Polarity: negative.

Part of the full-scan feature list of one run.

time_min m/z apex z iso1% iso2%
1.07 135.026 1.2e1 - - -
1.07 639.118 8.3e0 - - -
1.08 323.891 3.3e1 - - -
1.08 504.160 2.2e1 - - -
1.08 333.053 1.3e1 - - -
1.08 134.867 1.0e1 - - -
1.08 981.196 8.4e0 - - -
1.09 145.017 2.0e1 - - -
1.10 112.989 3.1e1 - - -
1.10 152.898 2.6e1 - - -
1.10 167.887 7.1e0 - - -
1.11 116.930 1.5e1 - - -
1.11 117.020 1.4e1 - - -
1.11 116.006 9.0e0 - - -
1.12 101.027 8.8e0 - - -
1.12 399.939 2.9e1 - - -
1.12 308.941 8.1e0 - - -
1.13 183.018 1.6e1 - - -
1.15 603.015 3.9e1 - - -
1.15 189.008 3.3e1 - - -
1.15 343.949 1.7e1 - - -
1.16 566.164 3.6e1 - - -
1.16 168.898 1.3e1 - - -
1.17 602.138 3.5e1 1 38 -
1.17 655.060 1.9e1 - - -
1.18 442.007 1.4e1 - - -
1.18 549.172 1.0e1 - - -
1.18 604.059 1.1e1 - - -
1.19 307.080 2.7e1 - - -
1.19 346.035 1.9e1 - - -
1.20 848.174 1.0e1 - - -
1.21 781.224 2.2e1 - - -
1.22 323.890 2.0e1 - - -
1.22 535.051 1.4e1 - - -
1.22 308.086 1.4e1 - - -
1.22 533.004 7.1e0 - - -
1.23 338.070 1.3e1 - - -
1.23 143.049 1.2e1 - - -
1.23 281.092 1.5e1 - - -
1.23 404.034 1.2e1 - - -
1.23 167.885 6.1e0 - - -
1.24 210.093 1.6e1 - - -
1.24 853.942 8.1e0 - - -
1.25 643.177 3.1e1 - - -
1.26 457.968 2.7e1 - - -
1.26 307.085 2.4e1 - - -
1.26 620.013 1.9e1 - - -
1.26 112.986 1.2e1 - - -
1.26 431.955 1.1e1 - - -
1.26 584.943 1.0e1 - - -
1.27 1151.999 1.7e1 - - -
1.28 288.069 1.9e1 - - -
1.29 152.898 2.3e1 - - -
1.29 1152.987 8.7e0 - - -
1.29 854.943 8.1e0 - - -
1.29 495.938 3.5e1 - - -
1.29 890.942 2.1e1 - - -
1.29 742.022 1.1e1 - - -
1.30 137.011 4.1e1 - - -
1.31 354.055 7.1e0 - - -
1.32 179.047 1.6e1 - - -
1.32 168.894 1.5e1 - - -
1.32 644.178 1.2e1 - - -
1.32 1004.206 9.1e0 - - -
1.33 413.957 1.5e1 - - -
1.34 183.013 1.3e1 - - -
1.34 101.025 1.1e1 - - -
1.35 195.035 4.1e1 - - -
1.35 1153.012 3.4e1 - - -
1.35 620.039 1.6e1 - - -
1.35 116.931 1.5e1 - - -
1.35 696.112 1.4e1 - - -
1.35 494.961 1.2e1 - - -
1.36 743.024 4.6e1 - - -
1.36 410.947 2.2e1 - - -
1.36 250.848 1.6e1 - - -
1.36 1127.008 1.3e1 - - -
1.36 644.832 1.0e1 - - -
1.37 867.948 3.9e1 - - -
1.37 452.950 2.2e1 - - -
1.37 890.940 1.7e1 - - -
1.38 345.921 4.0e1 - - -
1.38 1136.038 3.1e1 - - -
1.38 346.823 2.9e1 - - -
1.38 820.164 2.2e1 - - -
1.38 1098.097 2.1e1 - - -
1.38 1139.027 1.5e1 - - -
1.38 477.960 1.4e1 - - -
1.38 809.940 1.0e1 - - -
1.38 600.056 8.1e0 - - -
1.39 195.039 4.7e1 - - -
1.39 195.977 3.9e1 - - -
1.39 762.119 3.7e1 - - -
1.39 241.005 3.7e1 - - -
1.39 278.078 3.0e1 - - -
1.39 1128.032 2.3e1 - - -
1.39 483.903 1.0e1 - - -
1.39 128.934 7.1e0 - - -
1.40 247.845 3.3e1 - - -
1.40 767.973 3.0e1 - - -
1.40 162.988 9.1e0 - - -
1.40 869.948 3.3e1 - - -
1.40 278.072 3.2e1 - - -
1.40 692.015 3.1e1 - - -
1.40 1138.031 2.8e1 - - -
1.40 1135.031 2.3e1 - - -
1.40 661.059 1.7e1 - - -
1.40 1526.037 1.1e1 - - -
1.41 508.918 4.8e1 - - -
1.41 1436.093 2.8e1 - - -
1.41 765.981 2.1e1 - - -
1.41 260.023 1.9e1 - - -
1.41 134.978 1.0e1 - - -
1.41 863.154 7.1e0 - - -
1.42 1100.065 3.2e1 - - -
1.42 872.941 2.0e1 - - -
1.43 1424.140 3.5e1 - - -
1.43 1383.201 3.3e1 - - -
1.43 1437.129 2.7e1 - - -
1.43 1385.169 2.5e1 - - -
1.43 1048.116 1.8e1 - - -
1.43 609.881 1.4e1 - - -
1.43 723.025 9.5e0 - - -
1.44 428.955 4.2e1 - - -
1.44 184.875 1.2e1 - - -
1.44 1796.161 1.1e1 - - -
1.45 721.050 3.2e1 - - -
1.45 440.982 1.4e1 - - -
1.45 853.953 1.4e1 - - -
1.45 607.900 3.1e1 - - -
1.45 452.957 2.5e1 - - -
1.45 354.066 2.3e1 - - -
1.45 1023.133 1.9e1 - - -
1.45 226.879 1.5e1 - - -
1.45 1386.122 1.3e1 - - -
1.45 1406.162 1.2e1 - - -
1.46 455.996 3.9e1 - - -
1.46 128.035 3.3e1 - - -
1.47 720.038 4.5e1 - - -
1.47 1056.134 3.9e1 - - -
1.47 554.933 3.4e1 - - -
1.47 179.046 3.1e1 - - -
1.47 1029.130 3.0e1 - - -
1.47 1429.208 1.8e1 - - -
1.47 1694.313 1.7e1 - - -
1.48 1063.081 2.0e1 - - -
1.48 404.043 1.6e1 - - -
1.48 970.192 1.6e1 - - -
1.48 261.009 1.1e1 - - -
1.48 855.959 9.1e0 - - -
1.49 817.992 2.8e1 - - -
1.49 687.096 2.3e1 - - -
1.49 179.051 2.2e1 - - -
1.49 338.070 2.2e1 - - -
1.49 566.060 1.1e1 - - -
1.50 705.065 4.6e1 - - -
1.50 143.047 4.6e1 - - -
1.50 1384.174 2.9e1 - - -
1.50 1407.169 1.9e1 - - -
1.50 506.908 6.1e0 - - -
1.51 689.074 3.3e1 - - -
1.51 508.902 3.1e1 - - -
1.51 363.025 1.4e1 - - -
1.51 162.989 1.3e1 - - -
1.51 913.267 9.1e0 - - -
1.51 152.896 2.8e1 - - -
1.51 410.943 1.6e1 - - -
1.51 209.900 1.1e1 - - -
1.51 163.058 1.0e1 - - -
1.52 565.051 4.8e1 - - -
1.52 454.951 1.4e1 - - -
1.52 145.054 1.1e1 - - -
1.52 429.956 1.1e1 - - -
1.52 330.995 1.1e1 - - -
1.53 892.176 1.7e1 - - -
1.53 143.002 8.1e0 - - -
1.54 899.094 3.7e1 1 52 43
1.54 1115.027 2.5e1 - - -
1.54 812.995 1.2e1 - - -
1.54 347.917 7.1e0 - - -
1.54 913.957 7.1e0 - - -
1.55 260.018 1.9e1 - - -
1.56 773.992 2.8e1 - - -
1.56 399.997 1.9e1 - - -
1.56 1156.027 1.3e1 - - -
1.56 1380.185 4.8e1 1 64 -
1.56 457.962 3.2e1 - - -
1.56 527.962 2.9e1 - - -
1.56 1153.012 2.4e1 - - -
1.56 872.964 1.9e1 - - -
1.57 1138.037 2.4e1 - - -
1.57 357.308 2.0e1 - - -
1.57 1459.093 1.4e1 - - -
1.58 179.995 3.4e1 - - -
1.58 1154.019 2.9e1 - - -
1.58 134.978 1.7e1 - - -
1.58 602.970 1.5e1 - - -
1.58 763.144 1.5e1 - - -
1.58 356.011 9.1e0 - - -
1.59 346.820 2.8e1 - - -
